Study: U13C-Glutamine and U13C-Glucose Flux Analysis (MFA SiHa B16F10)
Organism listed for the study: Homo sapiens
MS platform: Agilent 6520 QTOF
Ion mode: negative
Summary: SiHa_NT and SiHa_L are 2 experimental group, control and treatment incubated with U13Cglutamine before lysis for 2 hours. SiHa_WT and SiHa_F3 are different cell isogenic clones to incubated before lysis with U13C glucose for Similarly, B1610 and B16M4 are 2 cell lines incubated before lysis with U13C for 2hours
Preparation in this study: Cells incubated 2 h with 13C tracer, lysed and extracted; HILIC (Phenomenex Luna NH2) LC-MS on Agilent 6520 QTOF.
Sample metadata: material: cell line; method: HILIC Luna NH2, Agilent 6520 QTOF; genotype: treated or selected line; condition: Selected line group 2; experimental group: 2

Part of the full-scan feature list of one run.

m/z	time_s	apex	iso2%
356.847	1221	1.2e3	-
191.020	1221	1.2e3	-
438.888	1221	1.2e3	-
543.849	1221	1.2e3	-
559.809	1222	1.6e3	-
332.877	1222	1.1e3	-
235.925	1222	1.0e3	-
402.011	1224	1.8e3	-
524.939	1224	1.3e3	-
271.097	1224	1.3e3	-
484.885	1224	1.1e3	-
475.307	1224	1.1e3	-
350.858	1225	1.7e3	-
285.096	1225	1.2e3	-
195.904	1226	1.4e3	-
372.963	1227	1.0e3	-
511.973	1228	1.3e3	-
508.970	1228	1.1e3	-
561.817	1230	1.8e3	-
664.780	1230	1.1e3	-
261.128	1230	1.0e3	-
521.923	1230	9.9e2	-
443.871	1231	1.2e3	-
311.086	1231	1.2e3	-
276.926	1231	1.2e3	-
528.941	1232	2.2e3	-
275.881	1232	2.1e3	-
504.947	1232	1.8e3	-
350.908	1232	1.1e3	-
522.924	1234	1.6e3	-
551.819	1234	1.1e3	-
411.022	1235	2.3e3	-
405.001	1235	2.2e3	-
542.914	1235	1.5e3	-
445.966	1235	1.3e3	-
529.934	1236	3.1e3	-
524.924	1236	2.7e3	-
407.009	1236	2.5e3	-
432.830	1236	1.8e3	-
586.910	1236	1.2e3	-
566.938	1236	1.1e3	-
523.932	1236	1.0e3	-
431.833	1237	1.8e3	-
480.974	1237	1.3e3	-
563.870	1237	1.1e3	-
313.897	1237	1.1e3	-
345.014	1237	1.1e3	-
538.944	1237	1.1e3	-
863.746	1237	1.0e3	-
402.006	1237	1.0e3	-
235.921	1237	1.0e3	-
549.949	1238	2.3e3	-
640.783	1238	2.0e3	-
438.884	1238	1.6e3	-
406.006	1238	1.6e3	-
422.862	1238	1.6e3	-
444.957	1238	1.6e3	-
585.900	1238	1.1e3	-
249.019	1238	9.8e2	-
276.881	1239	1.8e3	-
531.945	1239	1.8e3	-
252.922	1239	1.8e3	-
176.981	1239	1.4e3	-
504.943	1240	2.3e3	-
643.929	1240	1.2e3	-
448.992	1240	1.1e3	-
530.943	1241	1.6e3	-
569.943	1241	1.1e3	-
372.970	1241	1.0e3	-
566.949	1242	1.2e3	-
521.915	1242	1.0e3	-
427.022	1243	2.8e3	-
78.960	1243	2.1e3	-
546.948	1243	1.3e3	-
253.021	1244	2.3e3	-
545.944	1244	2.1e3	-
429.028	1244	1.4e3	-
503.998	1244	1.4e3	-
778.785	1244	1.2e3	-
648.821	1244	1.2e3	-
551.955	1244	1.1e3	-
661.938	1244	1.1e3	-
567.950	1244	1.0e3	-
211.916	1244	9.9e2	-
570.964	1245	3.0e3	-
448.001	1245	2.5e3	-
562.850	1245	1.9e3	-
453.019	1245	1.9e3	-
513.001	1245	1.7e3	-
725.800	1245	1.1e3	-
698.779	1245	1.0e3	-
176.929	1246	2.4e3	-
432.039	1246	1.9e3	-
581.896	1246	1.6e3	-
603.905	1246	1.4e3	-
332.883	1246	1.3e3	-
443.874	1246	1.2e3	-
587.934	1247	1.6e3	-
588.971	1247	1.3e3	-
138.987	1247	1.0e3	-
362.896	1248	1.8e3	-
196.993	1248	1.3e3	-
583.954	1248	1.2e3	-
271.094	1248	1.1e3	-
413.028	1248	9.9e2	-
430.031	1249	2.3e3	-
544.941	1249	1.7e3	-
309.086	1251	2.1e3	-
438.886	1251	1.4e3	-
702.802	1251	1.3e3	-
318.149	1251	1.1e3	-
265.007	1251	1.0e3	-
598.823	1252	1.2e3	-
193.054	1252	1.2e3	-
475.307	1252	1.1e3	-
437.969	1252	9.9e2	-
270.932	1253	1.9e3	-
620.830	1253	9.9e2	-
664.788	1254	1.2e3	-
198.956	1255	1.4e3	-
271.882	1255	1.3e3	-
452.826	1255	1.1e3	-
350.911	1256	1.2e3	-
372.964	1256	1.2e3	-
176.927	1257	2.3e3	-
478.843	1257	1.7e3	-
271.098	1257	1.4e3	-
175.957	1257	1.4e3	-
865.742	1257	1.2e3	-
514.945	1257	1.2e3	-
608.928	1257	1.0e3	-
254.961	1258	1.5e3	-
330.994	1258	1.2e3	-
597.823	1259	2.0e3	-
276.930	1259	1.8e3	-
516.836	1259	1.8e3	-
332.882	1259	1.3e3	-
176.979	1259	1.3e3	-
275.104	1259	1.2e3	-
417.869	1259	1.2e3	-
698.766	1259	1.1e3	-
664.782	1260	1.2e3	-
310.087	1261	1.6e3	-
459.309	1261	1.2e3	-
313.896	1261	9.9e2	-
270.933	1262	2.4e3	-
320.886	1262	1.6e3	-
358.881	1262	1.5e3	-
702.797	1262	1.5e3	-
255.233	1262	1.3e3	-
248.871	1262	1.0e3	-
390.254	1262	1.0e3	-
348.862	1263	1.5e3	-
265.006	1263	1.0e3	-
598.818	1264	1.3e3	-
717.761	1264	9.9e2	-
310.090	1265	1.7e3	-
311.094	1265	1.3e3	-
452.831	1265	1.3e3	-
374.852	1266	2.1e3	-
358.878	1266	1.8e3	-
212.912	1267	2.3e3	-
443.870	1267	1.3e3	-
491.805	1267	1.2e3	-
620.820	1267	1.1e3	-
198.952	1268	1.4e3	-
804.776	1268	1.3e3	-
296.882	1268	1.0e3	-
340.896	1269	2.0e3	-
314.884	1269	1.9e3	-
431.835	1269	1.8e3	-
459.308	1269	1.2e3	-
452.821	1269	1.1e3	-
444.951	1269	1.0e3	-
478.838	1270	2.2e3	-
613.787	1270	1.0e3	-
562.834	1273	1.7e3	-
556.801	1273	1.0e3	-
264.008	1275	1.7e3	-
350.859	1275	1.5e3	-
254.959	1275	1.4e3	-
559.805	1276	1.8e3	-
312.985	1276	1.7e3	-
116.928	1276	1.6e3	-
211.914	1276	1.1e3	-
432.830	1277	1.6e3	-
735.770	1277	1.2e3	-
177.038	1277	1.1e3	-
620.824	1278	1.2e3	-
434.972	1279	1.7e3	-
314.890	1279	1.5e3	-
176.894	1279	1.5e3	-
195.909	1279	1.5e3	-
659.791	1279	1.2e3	-
320.888	1280	1.5e3	-
546.841	1280	1.2e3	-
372.968	1281	1.1e3	-
196.908	1282	3.2e3	-
438.883	1282	1.4e3	-
630.796	1282	1.1e3	-
208.933	1283	1.5e3	-
193.053	1284	1.1e3	-
725.793	1284	1.0e3	-
320.885	1286	1.5e3	-
193.058	1286	1.1e3	-
330.901	1287	1.9e3	-
273.883	1287	1.3e3	-
475.305	1287	1.1e3	-
195.906	1288	1.6e3	-
392.851	1288	1.0e3	-
195.936	1288	9.9e2	-
330.897	1289	1.8e3	-
550.766	1290	1.3e3	-
376.856	1290	1.1e3	-
348.858	1291	1.6e3	-
538.804	1291	1.3e3	-
235.923	1291	1.2e3	-
664.785	1291	1.2e3	-
275.107	1292	1.4e3	-
452.828	1294	1.4e3	-
261.128	1294	1.0e3	-
330.996	1295	1.2e3	-
356.849	1295	9.8e2	-
561.827	1296	1.7e3	-
434.835	1296	1.1e3	-
198.955	1297	1.7e3	-
116.929	1297	1.5e3	-
177.037	1297	1.3e3	-
680.796	1297	1.1e3	-
641.784	1297	1.1e3	-
625.817	1297	1.0e3	-
447.273	1298	1.2e3	-
698.771	1298	1.1e3	-
432.264	1298	1.1e3	-
215.915	1298	1.1e3	-
252.925	1298	1.0e3	-
516.836	1299	1.8e3	-
538.947	1299	1.1e3	-
174.059	1300	2.4e3	-
442.015	1300	2.1e3	-
503.837	1300	1.4e3	-
193.055	1300	1.3e3	-
582.813	1300	1.1e3	-
614.784	1300	1.0e3	-
562.843	1301	2.3e3	-
176.927	1301	2.1e3	-
447.033	1301	1.9e3	-
475.300	1301	1.1e3	-
195.909	1302	1.3e3	-
444.955	1302	1.0e3	-
447.277	1303	1.2e3	-
438.886	1304	1.7e3	-
233.045	1304	1.5e3	-
806.768	1304	1.1e3	-
312.985	1306	1.8e3	-
551.819	1306	1.4e3	-
296.884	1306	1.3e3	-
361.899	1306	1.1e3	-
606.810	1306	1.0e3	-
198.955	1307	1.6e3	-
196.993	1307	1.3e3	-
680.790	1307	1.1e3	-
777.774	1307	1.1e3	-
273.885	1307	1.1e3	-
254.957	1308	1.4e3	-
492.800	1308	1.1e3	-
522.840	1308	1.1e3	-
665.785	1308	9.9e2	-
408.829	1309	1.6e3	-
727.795	1309	1.0e3	-
432.264	1309	1.0e3	-
313.902	1310	1.0e3	-
595.812	1311	2.5e3	-
314.883	1311	2.1e3	-
312.987	1311	2.1e3	-
561.830	1311	1.7e3	-
150.940	1311	1.3e3	-
555.812	1311	1.1e3	-
340.898	1312	1.7e3	-
195.907	1312	1.4e3	-
330.900	1313	1.9e3	-
348.862	1313	1.6e3	-
521.848	1314	2.1e3	-
443.870	1314	1.5e3	-
538.947	1314	1.0e3	-
157.946	1315	9.8e2	-
434.828	1316	1.1e3	-
285.046	1317	1.7e3	-
212.911	1317	1.5e3	-
356.847	1317	1.1e3	-
763.765	1317	1.1e3	-
392.847	1318	1.2e3	-
545.846	1319	1.9e3	-
664.782	1319	1.7e3	-
275.107	1319	1.5e3	-
177.037	1319	1.4e3	-
176.979	1319	1.2e3	-
620.820	1319	1.2e3	-
273.881	1319	1.1e3	-
604.813	1321	2.8e3	-
543.849	1321	2.4e3	-
270.931	1321	1.8e3	-
820.736	1321	1.0e3	-
659.791	1321	1.0e3	-
561.824	1322	2.0e3	-
516.832	1322	1.8e3	-
551.814	1322	1.4e3	-
422.862	1323	2.0e3	-
176.894	1323	1.4e3	-
498.853	1324	1.1e3	-
176.931	1325	2.3e3	-
400.862	1325	1.9e3	-
698.773	1325	1.2e3	-
522.846	1325	1.1e3	-
174.059	1326	1.9e3	-
452.827	1327	1.4e3	-
296.885	1327	1.2e3	-
620.811	1328	1.0e3	-
376.854	1328	1.0e3	-
358.880	1329	2.3e3	-
492.798	1329	1.2e3	-
150.943	1329	1.1e3	-
614.783	1329	1.1e3	-
332.884	1330	1.8e3	-
312.838	1330	1.2e3	-
330.901	1331	1.6e3	-
742.758	1332	2.0e3	-
561.829	1333	1.6e3	-
248.973	1333	1.1e3	-
192.070	1333	1.1e3	-
728.786	1333	9.9e2	-
492.804	1334	1.2e3	-
444.960	1334	1.1e3	-
198.954	1335	1.9e3	-
516.829	1335	1.8e3	-
725.796	1335	1.5e3	-
285.096	1335	1.4e3	-
195.908	1335	1.1e3	-
598.822	1336	1.7e3	-
175.957	1337	1.4e3	-
603.816	1339	1.8e3	-
786.761	1340	2.0e3	-
373.864	1340	1.2e3	-
176.975	1341	1.2e3	-
705.998	1341	1.2e3	-
376.854	1341	1.1e3	-
350.860	1342	1.4e3	-
605.814	1342	1.4e3	-
376.850	1342	1.1e3	-
196.994	1343	1.3e3	-
310.092	1343	1.2e3	-
345.015	1343	1.1e3	-
475.296	1343	9.9e2	-
157.124	1344	1.1e3	-
551.821	1345	1.5e3	-
350.913	1345	1.4e3	-
408.826	1346	1.6e3	-
698.772	1346	1.2e3	-
941.720	1346	1.0e3	-
276.928	1347	1.9e3	-
484.879	1347	1.8e3	-
286.910	1347	1.1e3	-
624.820	1348	2.1e3	-
708.780	1348	1.3e3	-
416.270	1348	1.0e3	-
805.772	1349	1.3e3	-
444.957	1349	9.9e2	-
195.032	1350	1.6e3	-
150.939	1350	1.2e3	-
340.895	1351	2.2e3	-
521.847	1351	2.1e3	-
516.832	1351	1.8e3	-
680.793	1351	1.1e3	-
275.881	1352	2.7e3	-
314.883	1352	2.1e3	-
285.048	1352	2.0e3	-
663.790	1352	1.2e3	-
438.881	1353	1.7e3	-
908.743	1353	1.0e3	-
317.892	1354	2.5e3	-
348.862	1354	1.4e3	-
417.873	1354	1.3e3	-
320.886	1355	1.9e3	-
330.848	1356	2.3e3	-
561.827	1356	1.6e3	-
390.817	1356	1.3e3	-
452.825	1357	1.6e3	-
330.897	1357	1.5e3	-
546.841	1357	1.2e3	-
606.809	1357	9.9e2	-
840.743	1358	1.2e3	-
883.749	1358	1.0e3	-
684.787	1359	2.3e3	-
785.765	1359	1.5e3	-
702.798	1360	1.9e3	-
215.914	1360	1.2e3	-
620.817	1361	1.1e3	-
512.800	1361	1.1e3	-
563.840	1361	1.0e3	-
593.779	1361	1.0e3	-
